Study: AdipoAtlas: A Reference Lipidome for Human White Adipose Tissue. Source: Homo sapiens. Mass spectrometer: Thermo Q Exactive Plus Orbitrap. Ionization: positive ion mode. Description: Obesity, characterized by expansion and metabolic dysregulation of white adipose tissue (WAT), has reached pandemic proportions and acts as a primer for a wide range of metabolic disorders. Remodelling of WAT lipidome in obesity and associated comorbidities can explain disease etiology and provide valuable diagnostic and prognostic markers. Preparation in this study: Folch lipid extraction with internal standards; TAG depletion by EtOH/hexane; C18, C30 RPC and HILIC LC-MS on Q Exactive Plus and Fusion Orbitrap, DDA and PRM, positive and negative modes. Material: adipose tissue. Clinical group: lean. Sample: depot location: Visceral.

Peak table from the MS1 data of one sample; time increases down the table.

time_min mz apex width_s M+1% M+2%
20.94 125.986 1.3e6 20 - -
20.94 149.023 2.5e6 3 - -
20.94 891.653 1.4e6 13 49 13
20.94 540.293 1.3e6 10 - -
20.96 141.000 5.4e6 5 - -
20.96 159.011 2.4e6 4 - -
20.97 118.065 2.2e6 27 - -
20.98 144.982 5.8e6 3 - -
21.00 878.699 7.6e5 20 - -
21.00 149.023 2.6e6 7 - -
21.00 159.011 2.6e6 6 - -
21.01 141.000 5.3e6 5 - -
21.01 214.085 1.9e6 12 - -
21.02 226.951 2.3e6 8 - -
21.03 102.092 3.0e6 7 - -
21.04 214.085 1.9e6 8 - -
21.07 177.055 3.1e6 10 - -
21.08 223.096 1.6e6 5 - -
21.08 160.023 7.9e5 29 - -
21.10 660.569 7.6e5 7 42 11
21.11 644.595 5.0e6 8 44 9
21.11 622.613 2.6e6 8 44 10
21.11 186.044 1.1e6 105 - -
21.11 604.603 7.4e5 7 51 -
21.11 682.598 5.8e5 8 39 -
21.14 214.084 1.5e6 8 - -
21.16 149.023 2.6e6 6 - -
21.16 223.096 1.6e6 4 - -
21.17 103.956 9.2e5 33 - -
21.18 141.000 5.4e6 5 - -
21.18 102.092 1.9e6 2 - -
21.19 980.278 8.0e5 8 85 80
21.22 223.096 1.6e6 4 - -
21.23 226.951 2.9e6 12 - -
21.23 159.011 2.5e6 7 - -
21.23 102.092 2.3e6 4 - -
21.24 842.719 6.0e5 17 - -
21.26 841.715 1.3e6 13 - -
21.27 620.634 3.5e6 10 45 10
21.27 642.616 2.0e6 9 50 11
21.27 164.013 9.8e5 27 - -
21.29 214.085 1.6e6 8 - -
21.30 125.986 1.1e6 5 - -
21.32 141.000 5.1e6 2 - -
21.32 144.982 5.6e6 6 - -
21.32 102.092 2.6e6 7 - -
21.33 834.679 1.6e6 10 48 14
21.34 114.092 1.9e6 18 - -
21.35 141.000 5.3e6 4 - -
21.35 160.023 8.0e5 33 - -
21.36 214.085 1.7e6 4 - -
21.37 905.669 2.7e6 15 53 14
21.38 114.092 1.7e6 5 - -
21.38 853.655 9.2e5 13 - -
21.38 184.073 7.7e5 13 - -
21.39 214.085 1.8e6 12 - -
21.41 159.011 2.6e6 9 - -
21.42 141.000 5.2e6 3 - -
21.43 118.065 1.8e6 4 - -
21.43 838.183 8.4e5 11 - -
21.45 536.577 8.6e5 11 41 9
21.46 223.096 1.7e6 18 - -
21.47 102.092 3.1e6 7 - -
21.47 114.092 1.7e6 4 - -
21.48 118.065 2.0e6 4 - -
21.50 144.982 5.7e6 8 - -
21.50 159.011 2.7e6 5 - -
21.52 214.084 1.9e6 21 - -
21.52 118.065 2.0e6 3 - -
21.53 948.747 8.8e5 10 56 -
21.54 226.951 2.1e6 6 - -
21.54 114.092 1.7e6 4 - -
21.54 186.044 1.2e6 86 - -
21.54 926.765 6.1e5 10 62 18
21.55 159.011 2.4e6 2 - -
21.55 199.189 2.0e6 88 - -
21.55 125.986 1.3e6 23 - -
21.57 144.982 5.7e6 3 - -
21.58 159.011 2.7e6 2 - -
21.58 114.092 1.7e6 2 - -
21.58 659.614 9.5e5 10 - -
21.59 141.000 5.2e6 3 - -
21.59 149.023 2.6e6 7 - -
21.61 658.611 2.5e6 9 - -
21.61 636.629 1.2e6 10 45 10
21.63 102.092 3.0e6 5 - -
21.64 144.982 5.6e6 7 - -
21.64 114.092 1.7e6 6 - -
21.67 673.574 1.2e6 10 47 -
21.69 214.085 1.7e6 9 - -
21.71 159.011 2.6e6 7 - -
21.71 102.092 2.0e6 3 - -
21.71 605.548 8.2e5 10 34 -
21.72 149.023 2.8e6 11 - -
21.73 141.000 5.2e6 9 - -
21.73 159.030 1.2e6 15 - -
21.75 634.650 5.7e6 10 45 10
21.75 114.092 1.8e6 7 - -
21.75 101.080 7.1e5 508 - -
21.75 608.634 6.0e5 8 37 -
